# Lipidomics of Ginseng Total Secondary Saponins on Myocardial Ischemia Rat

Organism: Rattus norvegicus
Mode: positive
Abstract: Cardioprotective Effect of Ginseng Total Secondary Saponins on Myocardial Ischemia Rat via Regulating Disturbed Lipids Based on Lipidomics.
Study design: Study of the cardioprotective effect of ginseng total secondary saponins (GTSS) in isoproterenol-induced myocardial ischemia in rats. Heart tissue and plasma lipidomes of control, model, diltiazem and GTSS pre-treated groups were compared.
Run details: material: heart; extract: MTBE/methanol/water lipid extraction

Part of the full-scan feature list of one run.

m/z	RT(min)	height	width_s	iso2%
524.402	9.12	1.8e4	7	-
1005.688	9.15	1.0e5	5	-
963.641	9.18	2.3e5	6	17
482.324	9.19	1.2e6	6	2
985.623	9.19	3.5e4	6	-
526.288	9.19	2.6e4	6	-
504.306	9.21	1.3e5	7	-
558.355	9.21	2.8e4	5	-
508.340	9.21	1.9e4	4	-
403.233	9.24	1.9e4	13	-
470.324	9.25	6.4e4	4	-
934.614	9.25	3.6e4	5	-
435.287	9.25	1.7e4	5	-
454.389	9.25	8.3e3	4	-
453.297	9.27	5.7e4	7	-
497.261	9.27	1.1e4	4	-
551.390	9.27	9.2e3	4	-
470.324	9.30	7.2e4	4	-
475.279	9.30	3.2e4	7	-
644.207	9.32	2.0e4	43	-
712.195	9.32	1.8e4	11	-
704.265	9.32	1.3e4	43	-
809.622	9.32	1.0e4	9	-
680.514	9.32	9.9e3	12	-
696.536	9.32	8.2e3	15	-
510.392	9.41	9.7e3	6	-
486.415	9.41	8.3e3	4	-
442.389	9.48	2.3e4	7	-
468.345	9.53	7.3e3	5	-
425.214	9.55	2.7e4	23	-
538.387	9.58	2.9e4	6	-
712.245	9.64	9.0e3	22	-
468.405	9.64	8.4e3	5	-
496.340	9.66	1.4e4	8	-
928.664	9.73	6.7e3	13	-
702.496	9.74	1.3e4	36	-
927.661	9.79	1.3e4	12	-
461.264	9.79	9.5e3	6	-
591.296	9.84	1.3e4	4	-
426.218	9.89	7.0e3	7	-
